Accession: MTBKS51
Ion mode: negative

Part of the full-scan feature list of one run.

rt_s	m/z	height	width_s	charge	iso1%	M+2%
15	137.008	5.2e1	4	-	-	-
18	137.010	4.6e1	30	-	-	-
43	272.957	6.4e2	4	-	-	-
43	288.936	4.2e2	4	1	21	17
43	500.920	2.8e2	3	-	-	-
43	402.917	2.6e2	4	1	39	42
43	273.961	2.3e2	4	-	-	-
43	502.917	2.2e2	3	-	-	-
43	501.917	2.0e2	3	-	-	-
43	387.939	9.7e1	4	-	-	-
43	418.898	7.9e1	4	-	-	-
43	617.899	6.6e1	3	-	-	-
43	115.989	5.9e1	4	-	-	-
43	520.882	5.5e1	2	-	-	-
43	516.897	2.7e2	3	1	52	54
43	114.987	2.7e2	5	-	-	-
43	174.956	2.2e2	5	-	-	-
43	630.872	1.0e2	3	-	-	-
43	631.880	8.0e1	3	-	-	-
43	744.856	6.9e1	3	-	-	-
43	760.832	6.6e1	2	1	76	-
44	304.913	7.3e1	4	-	-	-
44	646.851	7.3e1	3	-	-	-
44	389.885	5.1e1	3	-	-	-
44	116.987	6.0e1	4	-	-	-
46	242.939	7.0e2	2	-	-	-
46	158.977	6.9e2	5	1	20	15
46	410.864	4.7e2	2	-	-	-
46	412.862	1.8e2	3	-	-	-
47	380.842	1.2e3	3	1	8	-
47	548.764	1.1e3	3	-	-	-
47	464.803	9.9e2	3	1	7	41
47	632.725	9.0e2	3	-	-	-
47	716.688	8.5e2	3	-	-	-
47	800.649	8.0e2	3	1	11	69
47	884.609	6.1e2	3	1	13	77
47	550.765	5.1e2	3	-	-	-
47	634.725	5.1e2	3	-	-	-
47	1054.531	4.3e2	2	-	-	-
47	968.576	4.3e2	3	-	-	-
47	298.882	3.9e2	3	-	-	-
47	1052.533	3.7e2	3	-	-	-
47	970.572	3.6e2	3	-	-	-
47	1136.502	3.4e2	2	1	36	72
47	1222.465	3.3e2	3	-	-	-
47	1306.416	3.2e2	2	-	-	-
47	1304.418	2.0e2	2	1	68	-
47	888.608	1.7e2	3	-	-	-
47	972.568	1.6e2	2	-	-	-
47	1223.453	1.4e2	2	-	-	-
47	1560.311	1.3e2	3	-	-	-
47	636.722	1.3e2	3	-	-	-
47	364.872	1.1e2	2	-	-	-
47	1640.272	1.1e2	2	-	-	-
47	532.793	1.0e2	3	-	-	-
47	552.762	9.8e1	2	-	-	-
47	1473.340	8.8e1	3	-	-	-
47	296.880	1.6e3	3	-	-	-
47	212.920	5.1e2	3	-	-	-
47	1140.490	1.6e2	3	-	-	-
47	112.986	1.4e2	3	-	-	-
47	129.964	9.3e1	3	-	-	-
47	214.920	8.3e1	3	-	-	-
47	1645.245	5.7e1	3	-	-	-
48	128.957	2.5e3	3	-	-	-
48	806.606	1.0e3	2	-	-	-
48	808.605	7.2e2	2	-	-	-
48	638.683	6.0e2	2	-	-	-
48	974.533	4.5e2	2	-	-	-
48	724.644	3.9e2	2	-	-	-
48	1062.490	1.7e2	2	-	-	-
48	470.760	5.8e2	2	-	-	-
48	130.958	2.7e2	3	-	-	-
48	388.801	2.0e2	2	-	-	-
48	424.990	1.9e2	3	-	-	-
48	844.800	8.6e1	3	-	-	-
49	257.065	4.3e2	2	-	-	-
49	131.082	2.0e2	3	-	-	-
49	104.034	8.3e2	2	-	-	-
49	173.103	7.2e2	3	-	-	-
50	131.045	8.5e2	2	-	-	-
50	145.059	1.4e3	2	-	-	-
50	132.029	1.4e3	2	-	-	-
50	215.033	6.8e2	2	-	-	-
50	127.050	2.8e2	2	-	-	-
50	108.903	2.5e2	2	-	-	-
50	678.647	1.1e2	3	-	-	-
50	109.040	7.5e1	2	-	-	-
51	333.059	3.4e2	4	-	-	-
51	368.830	2.2e2	2	-	-	-
51	325.125	2.2e2	2	-	-	-
51	504.759	1.6e2	3	-	-	-
51	195.050	2.5e2	3	-	-	-
51	259.024	1.5e2	3	-	-	-
51	102.057	9.6e1	3	-	-	-
51	135.921	9.5e1	2	-	-	-
52	245.041	6.6e2	4	-	-	-
52	162.939	4.5e2	2	-	-	-
52	197.917	2.1e2	4	-	-	-
52	517.138	5.0e1	2	-	-	-
